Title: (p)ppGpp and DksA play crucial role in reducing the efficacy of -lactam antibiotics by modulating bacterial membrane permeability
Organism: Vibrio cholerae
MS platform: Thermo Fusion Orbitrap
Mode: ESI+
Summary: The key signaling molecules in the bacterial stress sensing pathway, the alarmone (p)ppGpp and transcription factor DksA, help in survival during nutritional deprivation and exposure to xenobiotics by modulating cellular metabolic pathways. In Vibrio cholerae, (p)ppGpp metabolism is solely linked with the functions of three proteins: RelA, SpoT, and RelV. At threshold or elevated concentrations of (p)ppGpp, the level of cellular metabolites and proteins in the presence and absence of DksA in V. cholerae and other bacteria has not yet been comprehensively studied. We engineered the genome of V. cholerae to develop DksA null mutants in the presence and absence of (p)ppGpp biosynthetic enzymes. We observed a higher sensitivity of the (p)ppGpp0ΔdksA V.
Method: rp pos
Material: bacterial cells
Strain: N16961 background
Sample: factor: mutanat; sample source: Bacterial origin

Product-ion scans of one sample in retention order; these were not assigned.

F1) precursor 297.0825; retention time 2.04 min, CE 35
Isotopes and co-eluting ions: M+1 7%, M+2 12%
#1 283.0312 : 100
#2 267.0002 : 88
#3 281.0520 : 66
#4 73.0472 : 57
#5 91.0576 : 31
#6 225.0442 : 13
#7 227.0229 : 11
#8 79.9202 : 11
#9 290.3193 : 11
#10 265.0210 : 10

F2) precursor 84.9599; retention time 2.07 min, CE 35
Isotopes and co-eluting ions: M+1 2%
#1 56.9651 : 100
#2 67.0545 : 95
#3 67.2916 : 70
#4 66.4167 : 70
#5 57.7744 : 67
#6 75.6249 : 67
#7 67.6292 : 65
#8 68.7216 : 62
#9 80.1874 : 61
#10 66.6918 : 60

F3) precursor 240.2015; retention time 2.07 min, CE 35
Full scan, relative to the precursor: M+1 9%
#1 240.2029 : 100
#2 179.1568 : 83
#3 116.0125 : 79
#4 201.9931 : 76
#5 191.1412 : 69
#6 154.1016 : 65
#7 58.0811 : 59

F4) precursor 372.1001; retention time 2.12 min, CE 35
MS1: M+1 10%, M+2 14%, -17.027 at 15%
#1 73.0472 : 100
#2 91.0578 : 99
#3 356.0719 : 78
#4 286.0107 : 74
#5 285.0107 : 43
#6 269.9796 : 21
#7 92.0571 : 17
#8 268.9795 : 17
#9 74.0468 : 16
#10 92.0609 : 12

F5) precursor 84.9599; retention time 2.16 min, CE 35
#1 69.2862 : 100
#2 60.9022 : 97
#3 70.8812 : 96
#4 74.8149 : 95
#5 56.0885 : 92
#6 57.4763 : 89
#7 59.3139 : 88

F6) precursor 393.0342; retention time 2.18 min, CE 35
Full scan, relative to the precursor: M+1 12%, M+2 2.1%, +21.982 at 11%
#1 174.9920 : 100
#2 275.0084 : 70
#3 156.9814 : 49
#4 193.0024 : 30
#5 256.9977 : 12
#6 56.9651 : 7
#7 110.9758 : 6

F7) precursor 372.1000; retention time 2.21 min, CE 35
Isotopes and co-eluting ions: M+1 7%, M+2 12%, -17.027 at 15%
#1 73.0472 : 100
#2 91.0578 : 100
#3 356.0717 : 83
#4 286.0107 : 74
#5 285.0107 : 49
#6 269.9792 : 21
#7 74.0469 : 17
#8 268.9795 : 16
#9 92.0571 : 15
#10 355.0712 : 13

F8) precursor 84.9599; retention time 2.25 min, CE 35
#1 71.0535 : 100
#2 51.1484 : 89
#3 58.4663 : 85
#4 80.6293 : 83

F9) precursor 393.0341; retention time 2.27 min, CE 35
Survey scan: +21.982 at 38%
#1 173.5477 : 100
#2 174.9920 : 94
#3 275.0084 : 68
#4 142.0614 : 34
#5 106.6298 : 32
#6 88.1407 : 32
#7 58.5591 : 30
#8 70.3936 : 30
#9 60.5567 : 30
#10 100.4015 : 30

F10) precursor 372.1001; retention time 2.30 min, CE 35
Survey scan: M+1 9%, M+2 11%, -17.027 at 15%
#1 73.0472 : 100
#2 91.0579 : 92
#3 356.0719 : 65
#4 286.0109 : 63
#5 285.0108 : 36
#6 269.9794 : 21
#7 74.0468 : 17
#8 268.9795 : 16
#9 92.0571 : 14
#10 74.0505 : 11

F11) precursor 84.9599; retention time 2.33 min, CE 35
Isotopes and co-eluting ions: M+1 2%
#1 53.8987 : 100
#2 68.9448 : 97
#3 54.5964 : 93
#4 66.5174 : 90

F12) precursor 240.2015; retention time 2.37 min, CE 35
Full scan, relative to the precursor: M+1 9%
#1 150.5818 : 100
#2 87.0776 : 95
#3 57.5701 : 85
#4 78.3401 : 83
#5 95.5853 : 82
#6 69.3036 : 79
#7 96.7944 : 78
#8 162.5554 : 77
#9 89.9467 : 75
#10 68.8619 : 74

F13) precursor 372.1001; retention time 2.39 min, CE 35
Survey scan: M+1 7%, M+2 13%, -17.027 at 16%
#1 73.0472 : 100
#2 91.0579 : 86
#3 356.0720 : 59
#4 286.0108 : 57
#5 285.0109 : 36
#6 269.9792 : 21
#7 74.0469 : 16
#8 268.9795 : 15
#9 92.0572 : 14
#10 92.0609 : 10

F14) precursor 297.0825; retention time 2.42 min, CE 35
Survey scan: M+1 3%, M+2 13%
#1 266.9998 : 100
#2 283.0316 : 86
#3 73.0472 : 76
#4 281.0528 : 70
#5 91.0577 : 38
#6 225.0435 : 28
#7 265.0212 : 16
#8 227.0225 : 13
#9 196.1827 : 9
#10 81.0702 : 9

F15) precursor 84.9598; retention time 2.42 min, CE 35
#1 54.0631 : 100
#2 82.0017 : 86
#3 65.9394 : 85
#4 68.9665 : 85

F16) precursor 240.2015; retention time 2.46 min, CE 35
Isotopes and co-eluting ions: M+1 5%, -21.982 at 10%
#1 74.0466 : 100
#2 231.4658 : 89
#3 89.7168 : 86
#4 55.3818 : 86
#5 51.0263 : 83
#6 175.6512 : 83
#7 164.6233 : 82
#8 58.8389 : 82
#9 89.4295 : 81
#10 69.2805 : 81

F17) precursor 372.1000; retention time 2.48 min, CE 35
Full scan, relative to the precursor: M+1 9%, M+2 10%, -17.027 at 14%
#1 91.0579 : 100
#2 73.0472 : 92
#3 356.0718 : 84
#4 286.0108 : 75
#5 285.0108 : 54
#6 269.9793 : 21
#7 74.0468 : 16
#8 268.9791 : 14
#9 92.0570 : 14
#10 92.0608 : 12

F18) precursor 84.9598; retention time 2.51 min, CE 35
#1 83.2029 : 100
#2 73.6080 : 92

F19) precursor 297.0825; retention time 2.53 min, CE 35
#1 281.0520 : 100
#2 283.0312 : 81
#3 267.0002 : 76
#4 73.0472 : 60
#5 91.0576 : 30
#6 225.0431 : 26
#7 265.0208 : 19
#8 116.8546 : 9
#9 138.9810 : 8
#10 85.8858 : 8

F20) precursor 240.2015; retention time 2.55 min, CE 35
#1 209.1753 : 100
#2 65.0335 : 96
#3 154.1146 : 92
#4 138.9177 : 80

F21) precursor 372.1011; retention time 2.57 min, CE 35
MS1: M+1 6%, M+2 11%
#1 73.0473 : 100
#2 91.0579 : 87
#3 356.0717 : 66
#4 286.0110 : 65
#5 285.0108 : 41
#6 269.9795 : 21
#7 74.0469 : 16
#8 268.9794 : 14
#9 92.0572 : 13
#10 355.0711 : 10

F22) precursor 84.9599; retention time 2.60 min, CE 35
#1 62.7150 : 100
#2 65.8819 : 96
#3 66.5252 : 94
#4 55.5173 : 89
#5 64.5432 : 86
#6 55.4986 : 83
#7 58.4736 : 78

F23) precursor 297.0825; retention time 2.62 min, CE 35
#1 283.0316 : 100
#2 73.0473 : 79
#3 267.0002 : 79
#4 281.0522 : 73
#5 91.0578 : 37
#6 225.0437 : 32
#7 209.0129 : 16
#8 214.9783 : 11
#9 93.0702 : 11
#10 97.9772 : 10

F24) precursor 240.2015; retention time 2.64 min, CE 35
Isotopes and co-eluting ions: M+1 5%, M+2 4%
#1 211.8210 : 100
#2 204.8912 : 89
#3 237.0408 : 87
#4 62.0546 : 84
#5 136.0580 : 81
#6 125.0959 : 79
#7 53.9395 : 79
#8 121.0086 : 73

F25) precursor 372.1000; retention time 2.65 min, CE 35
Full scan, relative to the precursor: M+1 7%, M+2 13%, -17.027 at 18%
#1 73.0472 : 100
#2 91.0578 : 95
#3 356.0716 : 69
#4 286.0108 : 66
#5 285.0106 : 45
#6 269.9790 : 19
#7 92.0572 : 17
#8 268.9791 : 16
#9 74.0468 : 14
#10 92.0609 : 11

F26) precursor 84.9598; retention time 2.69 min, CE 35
#1 73.6258 : 100
#2 61.9697 : 100
#3 56.0632 : 90
#4 52.7148 : 89
#5 50.6457 : 86
#6 67.9851 : 84

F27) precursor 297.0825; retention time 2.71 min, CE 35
#1 283.0317 : 100
#2 281.0523 : 84
#3 267.0004 : 83
#4 73.0472 : 74
#5 91.0577 : 28
#6 225.0436 : 26
#7 265.0201 : 16
#8 246.9027 : 11
#9 227.0233 : 11
#10 99.0358 : 9

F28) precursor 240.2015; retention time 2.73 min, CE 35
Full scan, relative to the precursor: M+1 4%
#1 56.0780 : 100
#2 188.2085 : 91
#3 85.7131 : 89
#4 132.1897 : 88
#5 57.2745 : 85
#6 127.3485 : 81

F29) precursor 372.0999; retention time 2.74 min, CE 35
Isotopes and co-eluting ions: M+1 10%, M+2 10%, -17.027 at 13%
#1 73.0472 : 100
#2 91.0579 : 86
#3 286.0108 : 63
#4 356.0718 : 61
#5 285.0108 : 39
#6 269.9793 : 18
#7 268.9796 : 16
#8 74.0468 : 15
#9 92.0573 : 13
#10 74.0505 : 9

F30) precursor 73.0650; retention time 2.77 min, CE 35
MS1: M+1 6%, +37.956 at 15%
#1 55.0546 : 100
#2 73.0650 : 38

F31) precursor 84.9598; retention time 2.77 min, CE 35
#1 56.3428 : 100
#2 55.6852 : 96
#3 82.5829 : 89
#4 53.8115 : 88
#5 54.0095 : 77

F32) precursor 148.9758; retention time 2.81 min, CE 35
#1 84.9601 : 100
#2 97.0080 : 26
#3 56.9651 : 22
#4 111.0237 : 17
#5 78.9973 : 13
#6 125.0030 : 7
#7 60.9867 : 6
#8 102.9707 : 6
#9 106.9922 : 5
#10 95.0015 : 5

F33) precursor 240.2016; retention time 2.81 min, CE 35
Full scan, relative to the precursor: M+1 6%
#1 163.0775 : 100
#2 114.0770 : 94
#3 122.0723 : 92
#4 85.9619 : 83

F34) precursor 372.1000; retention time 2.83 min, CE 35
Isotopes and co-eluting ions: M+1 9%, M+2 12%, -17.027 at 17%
#1 73.0472 : 100
#2 91.0579 : 99
#3 286.0107 : 63
#4 356.0719 : 63
#5 285.0108 : 47
#6 269.9789 : 21
#7 268.9792 : 16
#8 74.0468 : 15
#9 92.0570 : 14
#10 74.0506 : 12

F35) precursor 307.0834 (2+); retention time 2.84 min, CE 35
#1 84.0449 : 100
#2 130.0505 : 69
#3 231.0443 : 30
#4 177.0335 : 21
#5 355.0755 : 18
#6 76.0397 : 17
#7 235.0215 : 14
#8 179.0491 : 12
#9 131.0457 : 10
#10 243.0443 : 10

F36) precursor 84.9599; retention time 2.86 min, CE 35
#1 64.2597 : 100
#2 71.4974 : 93
#3 53.5635 : 88
#4 51.5774 : 85
#5 67.4540 : 80
#6 73.5037 : 79
#7 52.3488 : 78

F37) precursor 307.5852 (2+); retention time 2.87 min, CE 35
#1 84.0450 : 100
#2 130.0505 : 67
#3 231.0443 : 28
#4 177.0335 : 20
#5 355.0754 : 16
#6 76.0398 : 16
#7 235.0215 : 12
#8 179.0491 : 11
#9 131.0457 : 10
#10 243.0444 : 9

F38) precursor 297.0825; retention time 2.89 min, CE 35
#1 267.0001 : 100
#2 283.0312 : 94
#3 73.0472 : 83
#4 281.0522 : 79
#5 91.0578 : 49
#6 225.0441 : 35
#7 265.0214 : 21
#8 53.9032 : 10
#9 83.0499 : 9

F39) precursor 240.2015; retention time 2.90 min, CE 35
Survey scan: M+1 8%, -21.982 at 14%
#1 124.8671 : 100
#2 148.8974 : 98
#3 55.9477 : 97
#4 87.0937 : 95

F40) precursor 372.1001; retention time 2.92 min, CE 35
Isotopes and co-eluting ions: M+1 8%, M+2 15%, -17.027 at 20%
#1 73.0472 : 100
#2 91.0579 : 88
#3 356.0718 : 69
#4 286.0108 : 64
#5 285.0109 : 41
#6 269.9795 : 19
#7 74.0469 : 16
#8 268.9794 : 15
#9 92.0570 : 13
#10 74.0505 : 12

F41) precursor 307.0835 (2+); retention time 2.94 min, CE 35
#1 84.0450 : 100
#2 130.0505 : 69
#3 231.0443 : 31
#4 177.0335 : 21
#5 355.0755 : 18
#6 76.0398 : 17
#7 235.0215 : 13
#8 179.0491 : 11
#9 243.0443 : 11
#10 131.0456 : 10

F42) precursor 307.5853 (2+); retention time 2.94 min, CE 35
#1 84.0450 : 100
#2 130.0505 : 69
#3 231.0443 : 28
#4 177.0335 : 20
#5 76.0397 : 17
#6 355.0754 : 17
#7 235.0214 : 12
#8 179.0491 : 11
#9 131.0457 : 10
#10 243.0444 : 10

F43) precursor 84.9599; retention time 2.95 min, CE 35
#1 78.8915 : 100
#2 57.7006 : 93
#3 65.8711 : 92
#4 67.1842 : 92
#5 77.7719 : 83
#6 64.8909 : 81

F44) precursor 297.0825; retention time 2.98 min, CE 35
#1 283.0316 : 100
#2 281.0518 : 99
#3 267.0004 : 99
#4 73.0472 : 90
#5 91.0580 : 47
#6 225.0435 : 29
#7 265.0210 : 12
#8 57.9363 : 11
#9 188.8073 : 11
#10 162.0680 : 11

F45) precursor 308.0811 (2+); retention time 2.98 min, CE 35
#1 84.0449 : 100
#2 130.0504 : 60
#3 231.0442 : 19
#4 76.0397 : 17
#5 177.0335 : 15
#6 85.0482 : 12
#7 131.0457 : 10
#8 131.0537 : 10
#9 232.0481 : 9
#10 179.0490 : 8

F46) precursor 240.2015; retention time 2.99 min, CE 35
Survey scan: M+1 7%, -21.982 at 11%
#1 149.9989 : 100
#2 149.9648 : 99
#3 149.9735 : 97
#4 149.9820 : 92
#5 85.1158 : 91
#6 55.9442 : 84
#7 150.0077 : 84

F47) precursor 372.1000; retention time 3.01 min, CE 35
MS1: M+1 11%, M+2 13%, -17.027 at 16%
#1 73.0472 : 100
#2 91.0578 : 83
#3 286.0107 : 62
#4 356.0717 : 60
#5 285.0105 : 37
#6 269.9793 : 19
#7 268.9792 : 17
#8 74.0468 : 16
#9 92.0572 : 13
#10 355.0711 : 9

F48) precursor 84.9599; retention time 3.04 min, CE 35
#1 56.9649 : 100
#2 68.1065 : 72
#3 55.1251 : 68
#4 57.6961 : 59

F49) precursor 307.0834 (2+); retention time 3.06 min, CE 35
#1 84.0450 : 100
#2 130.0505 : 72
#3 231.0443 : 31
#4 177.0336 : 22
#5 355.0755 : 20
#6 76.0398 : 18
#7 235.0215 : 14
#8 179.0492 : 12
#9 131.0457 : 10
#10 243.0444 : 10

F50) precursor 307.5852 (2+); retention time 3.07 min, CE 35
#1 84.0450 : 100
#2 130.0505 : 69
#3 231.0443 : 29
#4 177.0336 : 19
#5 76.0398 : 18
#6 355.0755 : 16
#7 235.0215 : 12
#8 179.0492 : 12
#9 131.0457 : 10
#10 243.0444 : 9

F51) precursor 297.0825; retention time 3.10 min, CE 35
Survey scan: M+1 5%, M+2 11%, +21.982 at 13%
#1 283.0317 : 100
#2 281.0526 : 93
#3 267.0001 : 80
#4 73.0472 : 64
#5 91.0576 : 32
#6 225.0438 : 23
#7 265.0209 : 17
#8 226.1178 : 10
#9 128.8528 : 10
#10 71.0830 : 9

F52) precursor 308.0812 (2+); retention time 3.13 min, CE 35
#1 84.0449 : 100
#2 130.0504 : 69
#3 231.0443 : 20
#4 76.0398 : 18
#5 177.0336 : 15
#6 85.0482 : 14
#7 131.0536 : 11
#8 131.0455 : 9
#9 235.0215 : 8
#10 232.0478 : 8

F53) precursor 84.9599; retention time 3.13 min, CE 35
#1 56.9652 : 100
#2 60.9701 : 95
#3 67.0547 : 88
#4 54.9837 : 86

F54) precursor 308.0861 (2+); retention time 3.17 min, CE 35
#1 84.0449 : 100
#2 130.0504 : 64
#3 231.0443 : 18
#4 177.0335 : 16
#5 76.0397 : 15
#6 85.0482 : 14
#7 131.0537 : 13
#8 131.0456 : 10
#9 179.0491 : 9
#10 232.0478 : 8

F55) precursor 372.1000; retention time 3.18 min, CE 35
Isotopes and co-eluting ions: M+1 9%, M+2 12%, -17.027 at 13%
#1 91.0579 : 100
#2 73.0473 : 97
#3 356.0719 : 75
#4 286.0109 : 73
#5 285.0108 : 53
#6 269.9791 : 23
#7 74.0469 : 18
#8 92.0571 : 15
#9 268.9798 : 15
#10 355.0710 : 11

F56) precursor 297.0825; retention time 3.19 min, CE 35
#1 283.0320 : 100
#2 267.0000 : 91
#3 281.0523 : 76
#4 73.0472 : 68
#5 91.0580 : 43
#6 225.0437 : 28
#7 136.9205 : 11
#8 55.9293 : 10
#9 85.8696 : 10
#10 190.8925 : 9

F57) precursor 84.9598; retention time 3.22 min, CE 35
#1 65.0415 : 100
#2 72.8807 : 89

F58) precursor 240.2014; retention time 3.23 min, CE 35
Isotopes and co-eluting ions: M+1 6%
#1 149.9633 : 100
#2 70.9572 : 96
#3 58.9593 : 94
#4 149.9797 : 91
#5 92.0762 : 91
#6 149.9959 : 91
#7 223.2671 : 86

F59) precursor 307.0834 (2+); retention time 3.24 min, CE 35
#1 84.0448 : 100
#2 130.0504 : 70
#3 231.0441 : 31
#4 177.0335 : 22
#5 76.0397 : 19
#6 355.0754 : 17
#7 235.0214 : 16
#8 179.0489 : 12
#9 131.0457 : 11
#10 243.0441 : 10

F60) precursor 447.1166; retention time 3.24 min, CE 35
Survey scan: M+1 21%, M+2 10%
#1 361.0273 : 100
#2 73.0472 : 85
#3 91.0578 : 76
#4 149.0454 : 34
#5 360.0295 : 28
#6 167.0561 : 26
#7 359.0296 : 21
#8 431.0881 : 17
#9 343.0176 : 17
#10 326.9852 : 16
